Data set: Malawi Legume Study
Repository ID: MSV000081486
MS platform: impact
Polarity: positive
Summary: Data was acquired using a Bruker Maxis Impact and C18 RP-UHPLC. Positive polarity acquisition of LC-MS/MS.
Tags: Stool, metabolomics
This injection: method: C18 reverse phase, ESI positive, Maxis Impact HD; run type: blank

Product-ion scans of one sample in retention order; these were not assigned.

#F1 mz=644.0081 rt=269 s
strong (>30%): 644.012
medium (5-30%): 217.118 257.935 310.985 350.995 371.990 403.440 544.598 565.797 642.047

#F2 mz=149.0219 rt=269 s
strong (>30%): 105.033
medium (5-30%): 114.024 121.061 124.995 128.021 132.001

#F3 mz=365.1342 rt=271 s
strong (>30%): 365.136
medium (5-30%): 156.985 157.099 212.124 233.075 236.878 257.973 268.049 348.321 363.198

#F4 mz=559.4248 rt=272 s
strong (>30%): 117.094 175.131 233.175 393.996 408.113 541.394 559.422
medium (5-30%): 257.875 434.072 455.255

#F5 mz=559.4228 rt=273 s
strong (>30%): 115.073 117.089 175.135 233.180 541.393 559.417
medium (5-30%): 245.020 532.027 542.397 556.254

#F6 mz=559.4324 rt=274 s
strong (>30%): 117.093 541.396
medium (5-30%): 99.077 249.096 262.938 409.140 417.079 448.994 495.592 559.430

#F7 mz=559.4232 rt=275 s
strong (>30%): 105.141 117.090 136.007 175.138 262.957 309.234 349.258 458.905 541.389 546.056

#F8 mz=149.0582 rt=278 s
strong (>30%): 149.059
medium (5-30%): 105.033 139.017 147.094
weak (<5%): 88.014 103.003 106.035 131.930

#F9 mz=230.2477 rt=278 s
strong (>30%): 230.251
medium (5-30%): 105.034 159.019 162.008 164.078 179.041 189.121 194.987 212.238 227.976

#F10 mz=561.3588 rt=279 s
strong (>30%): 561.362
medium (5-30%): 130.084 166.022 243.025 316.922 376.889 398.035 450.113 499.870 526.433

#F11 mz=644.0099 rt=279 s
strong (>30%): 644.005
medium (5-30%): 235.812 257.002 329.169 337.097 372.997 421.020 570.081 600.212 605.403

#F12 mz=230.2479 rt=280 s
strong (>30%): 230.246
medium (5-30%): 95.084 129.055 145.130 149.070 200.968 212.236

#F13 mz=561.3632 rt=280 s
strong (>30%): 561.357
medium (5-30%): 109.100 176.030 277.076 289.119 311.838 325.121 450.030 467.083 477.081

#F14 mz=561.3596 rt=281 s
strong (>30%): 561.358
medium (5-30%): 117.091 138.000 161.107 207.004 397.807 404.059 442.349 555.278 559.674

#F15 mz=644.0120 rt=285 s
strong (>30%): 644.011
medium (5-30%): 172.142 276.312 311.962 444.910 468.398 475.008 528.911 600.982 622.024

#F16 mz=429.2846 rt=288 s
strong (>30%): 429.285
medium (5-30%): 97.989 120.085 123.087 166.083 229.924 306.059 407.064 410.741 427.321

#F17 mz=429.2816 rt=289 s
strong (>30%): 429.285
medium (5-30%): 177.019 187.002 194.891 194.924 201.043 382.018 390.456 398.030 407.060

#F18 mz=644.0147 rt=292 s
strong (>30%): 644.010
medium (5-30%): 125.061 395.871 397.237 407.838 470.814 502.501 572.727 641.260 641.322

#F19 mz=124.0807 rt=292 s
strong (>30%): 80.002 83.057 97.076 107.060 114.966 120.982

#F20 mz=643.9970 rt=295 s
strong (>30%): 120.076 147.049 184.073 189.090 256.944 276.041 278.829 503.757 586.958 587.354

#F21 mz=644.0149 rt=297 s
strong (>30%): 644.016
medium (5-30%): 197.076 299.994 306.183 343.879 392.154 516.049 521.938 597.333 641.319

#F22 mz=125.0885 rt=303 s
strong (>30%): 84.959
medium (5-30%): 102.970 120.983 123.082

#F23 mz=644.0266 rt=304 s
strong (>30%): 159.106 232.957 293.201 321.221 337.107 417.740 474.842 624.402 640.968 642.416

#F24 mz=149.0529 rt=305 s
strong (>30%): 105.035 139.015
medium (5-30%): 131.934 134.060 137.042 145.044

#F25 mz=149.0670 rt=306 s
strong (>30%): 105.033
medium (5-30%): 120.092 130.084 131.073

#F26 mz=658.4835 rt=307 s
strong (>30%): 117.091 175.132
medium (5-30%): 176.136 233.175 291.217 398.858 499.764 541.386 615.192 658.476

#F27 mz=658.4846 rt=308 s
strong (>30%): 117.090 175.133
medium (5-30%): 86.909 136.922 177.146 233.178 349.272 367.272 425.303 467.291

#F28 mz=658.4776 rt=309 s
strong (>30%): 117.092 175.130 233.176 291.216
medium (5-30%): 118.096 176.134 234.173 291.249 349.256 407.299

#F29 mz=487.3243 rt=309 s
strong (>30%): 487.322
medium (5-30%): 111.084 179.001 201.107 299.260 338.729 393.968 400.060 446.012 468.675

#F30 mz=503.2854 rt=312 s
strong (>30%): 503.281
medium (5-30%): 78.994 195.051 220.027 289.125 296.993 344.174 399.246 433.110 457.278

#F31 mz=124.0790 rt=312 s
strong (>30%): 97.006

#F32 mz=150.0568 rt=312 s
strong (>30%): 93.067 99.001 105.032 128.023 131.007 132.001 138.017
medium (5-30%): 146.031

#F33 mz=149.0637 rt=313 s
strong (>30%): 105.032 149.061
medium (5-30%): 80.942 85.031 98.020 146.025
weak (<5%): 106.049

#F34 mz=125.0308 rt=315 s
strong (>30%): 84.959
medium (5-30%): 85.034 102.970 123.083

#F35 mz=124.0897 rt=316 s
strong (>30%): 124.087
weak (<5%): 83.064

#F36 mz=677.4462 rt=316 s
strong (>30%): 677.444
medium (5-30%): 112.069 197.009 318.904 337.108 362.015 365.138 454.981 520.196 537.500

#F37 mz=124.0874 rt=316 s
strong (>30%): 124.086
medium (5-30%): 83.064
weak (<5%): 85.050

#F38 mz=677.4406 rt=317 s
strong (>30%): 677.446
medium (5-30%): 184.073 253.083 337.103 365.138 378.975 432.233 457.145 537.477 645.109

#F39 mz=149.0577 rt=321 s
strong (>30%): 149.059
medium (5-30%): 105.033 106.037
weak (<5%): 121.025

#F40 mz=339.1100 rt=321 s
strong (>30%): 337.104
medium (5-30%): 339.108
weak (<5%): 337.032

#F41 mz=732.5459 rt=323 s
strong (>30%): 117.090 184.073 732.545
medium (5-30%): 135.000 193.985 223.016 305.014 535.994 544.808 716.521

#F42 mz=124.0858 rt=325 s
strong (>30%): 124.087
weak (<5%): 84.029 84.076 93.027

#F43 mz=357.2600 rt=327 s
strong (>30%): 357.259
medium (5-30%): 81.073 136.934 158.968 209.067 219.219 237.924 281.063 323.239 355.281

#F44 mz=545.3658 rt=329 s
strong (>30%): 545.367
medium (5-30%): 199.169 205.017 206.975 225.096 322.861 337.102 459.053 504.006 523.997

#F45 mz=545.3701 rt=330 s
strong (>30%): 545.366
medium (5-30%): 258.028 302.105 325.216 337.100 380.079 461.719 471.016 482.024 503.317

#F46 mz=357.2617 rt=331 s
strong (>30%): 357.261
medium (5-30%): 147.016 176.186 180.009 227.031 242.968 246.917 279.135 293.010 337.057

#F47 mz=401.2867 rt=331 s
strong (>30%): 401.286
medium (5-30%): 141.016 149.057 189.031 277.140 399.248 399.312
weak (<5%): 154.943 163.073 381.772

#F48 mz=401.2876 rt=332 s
strong (>30%): 401.288
medium (5-30%): 399.301
weak (<5%): 109.105 149.058 151.078 313.000 338.153 360.014 364.040 377.183

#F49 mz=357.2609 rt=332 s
strong (>30%): 357.265
medium (5-30%): 131.085 238.935 243.144 247.812 257.150 288.067 301.253 304.074 355.283

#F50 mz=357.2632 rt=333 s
strong (>30%): 357.263
medium (5-30%): 163.074 291.181
weak (<5%): 139.117 141.115 249.000 286.937 298.209 329.983 355.281

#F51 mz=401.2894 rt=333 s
strong (>30%): 401.287
medium (5-30%): 169.016 215.016 246.154 301.010 301.840 367.981 375.909 376.982 399.310

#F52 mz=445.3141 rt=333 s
strong (>30%): 445.315
medium (5-30%): 133.102 160.993 197.076 294.274 297.973 301.223 311.150 389.220 443.319

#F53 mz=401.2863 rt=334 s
strong (>30%): 401.286
medium (5-30%): 140.944 235.287 241.936 269.002 314.117 377.763 382.014 394.986 399.306

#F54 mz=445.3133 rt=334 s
strong (>30%): 445.311
medium (5-30%): 81.067 134.089 244.896 294.209 304.883 329.050 360.294 381.028 393.118

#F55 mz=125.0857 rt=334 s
strong (>30%): 84.045 84.960
medium (5-30%): 102.970 120.983

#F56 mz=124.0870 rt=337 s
strong (>30%): 124.088
weak (<5%): 102.969

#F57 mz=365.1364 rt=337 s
strong (>30%): 365.133
medium (5-30%): 136.105 144.168 149.134 221.118 240.124 243.089 252.984 318.142 345.671

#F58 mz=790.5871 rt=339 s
strong (>30%): 117.091 167.023 168.039 195.005 269.188 281.957 434.081 527.516 655.250 697.845

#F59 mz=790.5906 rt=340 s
strong (>30%): 184.077 306.072 337.111 790.596
medium (5-30%): 155.107 240.907 381.992 450.168 563.672 774.584

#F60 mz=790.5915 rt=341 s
strong (>30%): 790.597
medium (5-30%): 117.091 127.043 168.042 175.136 222.951 312.149 618.057 644.000 722.524

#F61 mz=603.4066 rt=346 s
strong (>30%): 603.410
medium (5-30%): 100.950 155.011 161.007 173.048 274.093 326.970 337.126 341.311 601.271

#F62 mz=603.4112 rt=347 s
strong (>30%): 603.409
medium (5-30%): 337.111 341.298 438.246 484.066 507.206 558.018 561.359 592.154 600.244

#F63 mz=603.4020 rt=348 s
strong (>30%): 603.405
medium (5-30%): 216.076 341.297 367.672 371.787 387.236 544.526 550.523 572.457 601.221

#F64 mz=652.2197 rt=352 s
strong (>30%): 337.106
medium (5-30%): 90.978 104.050 189.007 254.937 316.119 338.114 426.953 430.881 650.474

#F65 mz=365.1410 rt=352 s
strong (>30%): 365.136
medium (5-30%): 87.978 159.055 174.174 239.970 243.095 295.139 310.984 329.122 351.287

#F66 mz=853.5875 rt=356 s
strong (>30%): 853.588
weak (<5%): 135.004 157.123 184.075 187.025 367.954 587.728 779.889 797.545 849.622

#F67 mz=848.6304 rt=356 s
strong (>30%): 848.642
medium (5-30%): 117.092 131.016 184.070 248.717 258.962 662.699 680.475 763.209 776.939

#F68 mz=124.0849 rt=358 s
strong (>30%): 124.087
weak (<5%): 84.044 84.935 84.952

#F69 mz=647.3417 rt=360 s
strong (>30%): 317.061 337.104
medium (5-30%): 85.033 206.999 314.043 601.029 604.562 644.005 645.009 645.291

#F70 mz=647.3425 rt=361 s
strong (>30%): 317.065 337.106
medium (5-30%): 202.054 281.051 338.110 465.216 508.507 629.294 644.017 645.020

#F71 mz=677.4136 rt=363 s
strong (>30%): 184.071 326.311 337.102 365.139 536.540 537.484 538.517
medium (5-30%): 366.134 537.546 635.716

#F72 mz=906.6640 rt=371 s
strong (>30%): 117.089 144.069 179.064 823.003 824.007 854.218 855.766 858.038 869.485 906.673

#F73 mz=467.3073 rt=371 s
strong (>30%): 467.309
medium (5-30%): 119.084 133.085 153.108 155.011 223.063 229.043 256.978 401.042 447.796

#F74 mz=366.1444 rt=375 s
strong (>30%): 262.951 366.139
medium (5-30%): 183.136 190.049 282.978 306.972 325.009 333.306 352.352 363.861

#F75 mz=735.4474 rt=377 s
strong (>30%): 735.451
medium (5-30%): 184.071 241.109 283.985 301.914 563.501 669.914 689.463 691.457 731.498

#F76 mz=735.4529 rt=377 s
strong (>30%): 735.449
medium (5-30%): 139.080 178.019 184.075 217.061 332.076 336.888 548.248 731.616 732.616

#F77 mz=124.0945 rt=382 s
strong (>30%): 83.059 95.056 122.109
medium (5-30%): 84.044 117.957

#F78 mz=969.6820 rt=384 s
strong (>30%): 969.668
medium (5-30%): 199.109 200.875 316.020 557.323 584.219 601.700 703.798 866.205 871.773

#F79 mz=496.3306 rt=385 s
strong (>30%): 496.336
medium (5-30%): 117.090 140.071 155.013 157.104 173.035 187.128 313.282 328.164 476.145

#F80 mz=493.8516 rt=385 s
strong (>30%): 81.030 113.044 155.012 157.101 175.134 213.030 233.178 373.251 407.070 491.278

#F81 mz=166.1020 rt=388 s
strong (>30%): 84.959 124.088
medium (5-30%): 84.037 105.034 108.005 116.965 125.074 126.051 148.076 148.095

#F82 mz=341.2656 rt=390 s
strong (>30%): 341.265
medium (5-30%): 103.089 163.079 186.997 222.126 262.061 323.158 339.006 339.115 339.149

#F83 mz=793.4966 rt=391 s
strong (>30%): 793.489
medium (5-30%): 86.958 140.069 169.037 536.509 538.519 600.237 747.473 748.479 789.537

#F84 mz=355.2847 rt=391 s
strong (>30%): 355.282
medium (5-30%): 95.084 185.088 193.000 219.104 227.999 264.258 288.211 331.304 334.739

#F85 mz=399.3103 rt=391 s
strong (>30%): 399.307
medium (5-30%): 337.104
weak (<5%): 166.093 199.026 219.958 223.154 328.146 338.957 341.298 382.019

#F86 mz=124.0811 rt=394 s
strong (>30%): 84.042

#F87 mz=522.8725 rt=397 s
strong (>30%): 88.044 89.059 100.114 117.091 175.127 244.166 291.208 341.303 468.089 521.280

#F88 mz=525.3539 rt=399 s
strong (>30%): 327.201 341.301 525.353
medium (5-30%): 123.104 129.141 273.189 342.317 354.299 440.824 461.735

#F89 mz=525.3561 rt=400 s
strong (>30%): 341.299 525.349
medium (5-30%): 88.041 89.061 133.087 175.140 186.130 339.290 342.313 509.399

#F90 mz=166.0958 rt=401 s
strong (>30%): 124.087 166.098
medium (5-30%): 84.044 84.960 102.970 107.064 125.072 143.994 148.091 162.013

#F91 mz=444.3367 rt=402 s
strong (>30%): 444.338
medium (5-30%): 97.061 117.093 199.090 277.219 329.137 371.452 378.253 421.094 427.217

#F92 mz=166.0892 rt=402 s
strong (>30%): 84.959 124.086
medium (5-30%): 102.972 108.060 124.064 125.070 143.998 148.080 150.069

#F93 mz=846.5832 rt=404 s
strong (>30%): 846.577
medium (5-30%): 87.043 88.043 379.228 498.026 575.709 599.104 763.579 772.721 806.542

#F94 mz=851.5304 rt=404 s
strong (>30%): 851.534
medium (5-30%): 411.090 592.342 697.430 709.132 748.503 759.524 805.532 806.533 847.470

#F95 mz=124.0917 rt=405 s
strong (>30%): 83.064 84.049 99.950 107.050 109.914 112.042

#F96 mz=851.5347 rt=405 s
strong (>30%): 851.537
medium (5-30%): 87.046 184.074 391.061 507.909 578.161 805.551 806.540 847.614 848.566

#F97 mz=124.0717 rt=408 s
strong (>30%): 107.060 115.965 122.082

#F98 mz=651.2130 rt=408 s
strong (>30%): 337.104
medium (5-30%): 264.929 316.939 338.108 339.111 508.496 596.188 648.422 649.526 649.604

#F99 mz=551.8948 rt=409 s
strong (>30%): 117.096 175.142 208.001 235.954 337.108
medium (5-30%): 151.056 273.185 279.025 304.994 541.119

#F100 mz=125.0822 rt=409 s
strong (>30%): 84.044 84.960 107.063 123.105
